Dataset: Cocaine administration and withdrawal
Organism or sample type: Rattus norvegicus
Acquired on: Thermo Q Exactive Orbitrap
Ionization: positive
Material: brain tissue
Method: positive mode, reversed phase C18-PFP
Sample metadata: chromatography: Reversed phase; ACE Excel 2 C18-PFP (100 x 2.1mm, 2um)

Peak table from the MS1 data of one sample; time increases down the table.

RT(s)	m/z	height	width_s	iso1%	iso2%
171	339.3	6.3e4	3	-	-
171	667.3	5.6e4	2	-	-
171	762.0	5.6e4	3	46	-
171	512.4	4.9e4	2	49	-
171	556.3	8.3e4	2	-	-
171	796.9	6.6e4	4	-	-
171	861.7	6.0e4	6	-	-
171	207.0	5.8e4	2	-	-
171	194.2	5.4e4	3	-	-
171	523.9	5.1e4	2	-	-
171	211.1	3.5e4	3	-	-
171	851.6	3.3e4	2	-	-
172	568.9	1.1e5	2	-	-
172	509.2	1.0e5	2	-	-
172	693.4	8.0e4	5	-	-
172	475.9	7.1e4	3	45	-
172	271.1	6.4e4	3	-	-
172	622.5	5.6e4	4	-	-
172	759.9	5.4e4	2	-	-
172	559.2	5.1e4	2	-	-
172	538.6	5.0e4	5	-	-
172	741.7	4.8e4	4	-	-
172	702.1	4.1e4	6	-	-
172	333.2	3.7e4	3	-	-
172	751.6	1.1e5	1	-	-
172	399.3	9.9e4	2	-	-
172	637.9	8.8e4	2	-	-
172	532.5	7.3e4	2	-	-
172	774.9	6.6e4	2	-	-
172	812.7	4.5e4	4	-	-
172	772.5	4.2e4	2	-	-
172	841.9	3.8e4	2	-	-
172	755.0	3.3e4	6	-	-
173	508.2	1.4e5	3	-	-
173	846.2	1.3e5	4	-	-
173	890.3	6.6e4	4	-	-
173	700.5	3.8e4	4	-	-
173	945.4	3.6e4	2	-	-
173	806.0	3.4e4	4	-	-
173	564.2	3.1e4	4	-	-
173	898.5	3.1e4	7	-	-
173	860.6	1.5e5	3	-	-
173	594.1	7.4e4	6	-	-
173	510.6	4.9e4	3	-	-
173	595.5	4.7e4	2	-	-
173	437.8	4.1e4	3	-	-
173	405.3	3.6e4	4	-	-
173	621.9	3.2e4	10	-	-
173	570.5	1.2e5	4	-	-
173	860.9	1.2e5	3	-	-
173	728.7	1.1e5	3	36	28
173	445.2	1.0e5	2	32	-
173	676.9	8.2e4	7	-	-
173	829.6	6.5e4	3	-	-
173	693.0	5.5e4	4	-	-
173	809.4	5.4e4	4	-	-
173	645.1	5.2e4	4	56	-
173	716.8	3.8e4	6	-	-
173	105.1	3.6e4	11	-	-
173	813.7	3.2e4	5	-	-
174	760.4	1.4e5	4	28	-
174	236.1	1.3e5	2	17	-
174	474.8	9.7e4	3	-	-
174	658.1	7.5e4	3	-	-
174	792.5	7.4e4	2	-	-
174	806.6	7.1e4	3	-	-
174	519.2	4.7e4	4	-	-
174	697.4	4.5e4	8	-	-
174	721.0	4.5e4	6	-	-
174	598.4	4.4e4	3	-	-
174	314.2	4.0e4	3	-	-
174	484.6	4.0e4	3	-	-
174	694.3	3.7e4	2	-	-
174	685.6	3.4e4	2	-	-
174	212.9	3.2e4	8	-	-
174	605.5	9.1e4	6	-	-
174	456.8	7.6e4	3	-	-
174	692.0	5.3e4	2	-	-
174	541.6	3.6e4	6	-	-
174	527.6	3.5e4	2	-	-
174	610.8	3.5e4	7	-	-
174	688.5	3.3e4	7	-	-
174	496.9	3.3e4	7	-	-
175	529.0	1.4e5	3	-	-
175	822.4	8.2e4	5	59	-
175	807.1	7.5e4	7	-	-
175	678.3	7.4e4	2	-	-
175	469.2	5.5e4	2	40	-
175	645.5	5.5e4	3	-	-
175	719.1	5.3e4	5	-	-
175	838.3	5.0e4	2	-	-
175	835.5	4.4e4	3	85	-
175	235.5	4.4e4	3	-	-
175	616.4	4.4e4	3	-	-
175	689.3	4.2e4	2	44	-
175	535.0	3.8e4	3	-	-
175	778.2	3.7e4	8	-	-
175	987.3	3.4e4	4	-	-
175	554.9	3.4e4	3	-	-
175	757.4	3.3e4	2	-	-
175	661.2	3.3e4	8	-	-
175	700.9	3.2e4	3	-	-
175	529.2	1.3e5	3	-	-
175	888.5	6.0e4	2	-	-
175	738.5	4.3e4	4	-	-
175	798.1	3.8e4	6	-	-
175	739.6	3.8e4	3	-	-
175	646.4	3.7e4	4	-	-
175	768.6	1.2e5	2	-	-
175	678.6	6.6e4	3	-	-
175	666.4	5.8e4	3	-	-
175	827.7	5.4e4	5	-	-
175	687.7	4.9e4	10	-	-
175	852.1	4.7e4	2	-	-
175	833.8	4.5e4	3	-	-
175	695.6	4.3e4	5	-	-
175	742.4	4.0e4	4	-	-
175	816.1	3.7e4	3	-	-
175	791.9	3.7e4	5	-	-
175	660.1	3.3e4	7	-	-
176	617.2	8.8e4	3	37	-
176	662.2	7.2e4	3	68	-
176	834.4	6.1e4	2	-	-
176	687.3	6.0e4	5	-	-
176	901.9	5.5e4	6	-	-
176	833.2	5.3e4	4	-	-
176	699.8	5.0e4	4	-	-
176	597.1	4.9e4	4	-	-
176	665.5	4.7e4	3	-	-
176	999.7	4.5e4	6	-	-
176	694.9	4.4e4	2	-	-
176	659.4	4.4e4	5	-	-
176	984.1	3.3e4	6	-	-
176	567.1	1.2e5	4	-	-
176	831.5	1.0e5	4	42	-
176	824.1	9.2e4	3	-	-
176	858.8	7.8e4	2	-	-
176	851.6	6.8e4	4	-	-
176	567.6	6.6e4	3	-	-
176	453.9	5.0e4	4	-	-
176	892.6	4.7e4	5	-	-
176	865.1	4.7e4	6	-	-
176	691.1	4.4e4	2	-	-
176	574.9	4.1e4	7	-	-
176	776.0	3.7e4	6	-	-
176	889.1	3.6e4	4	-	-
176	966.4	3.5e4	4	-	-
177	727.1	7.7e4	4	-	-
177	300.3	7.0e4	3	-	-
177	656.8	6.9e4	4	-	-
177	823.9	6.4e4	4	-	-
177	623.7	6.4e4	3	-	-
177	663.8	6.0e4	4	-	-
177	866.8	5.1e4	2	-	-
177	913.2	4.1e4	2	-	-
177	903.9	3.4e4	4	-	-
177	486.6	1.5e5	2	-	-
177	198.2	1.1e5	2	-	-
177	755.8	1.0e5	4	-	-
177	900.0	8.9e4	3	-	-
177	920.8	5.4e4	2	-	-
177	862.6	5.0e4	4	-	-
177	849.8	4.7e4	4	-	-
177	930.9	4.7e4	3	58	-
177	952.5	4.5e4	3	-	-
177	864.6	4.2e4	3	-	-
177	586.4	4.2e4	2	-	-
177	980.3	4.1e4	4	-	-
177	526.3	4.1e4	3	-	-
177	277.2	3.9e4	2	-	-
177	332.6	3.2e4	1	-	-
177	197.1	1.5e5	2	-	-
177	513.8	1.2e5	4	-	-
177	440.8	1.2e5	2	-	-
177	936.1	1.1e5	4	53	-
177	439.8	9.6e4	2	-	-
177	897.3	5.6e4	3	-	-
177	783.7	5.5e4	2	-	-
177	845.0	5.3e4	4	-	-
177	839.6	4.9e4	5	74	-
177	975.2	4.4e4	4	-	-
177	985.0	4.3e4	4	-	-
177	542.6	3.8e4	4	-	-
177	852.4	3.5e4	6	-	-
177	389.8	3.4e4	2	-	-
177	948.3	3.3e4	4	-	-
177	491.2	3.2e4	9	-	-
177	796.2	3.2e4	3	-	-
178	784.4	1.4e5	2	29	-
178	962.4	1.1e5	3	32	-
178	748.9	1.1e5	2	-	-
178	672.9	9.0e4	2	-	-
178	938.6	8.3e4	2	34	25
178	923.6	8.0e4	4	40	-
178	888.3	7.4e4	3	-	-
178	810.8	7.1e4	4	-	-
178	706.4	5.8e4	2	-	-
178	895.0	5.4e4	5	-	-
178	906.2	5.2e4	4	-	-
178	996.5	5.1e4	3	-	-
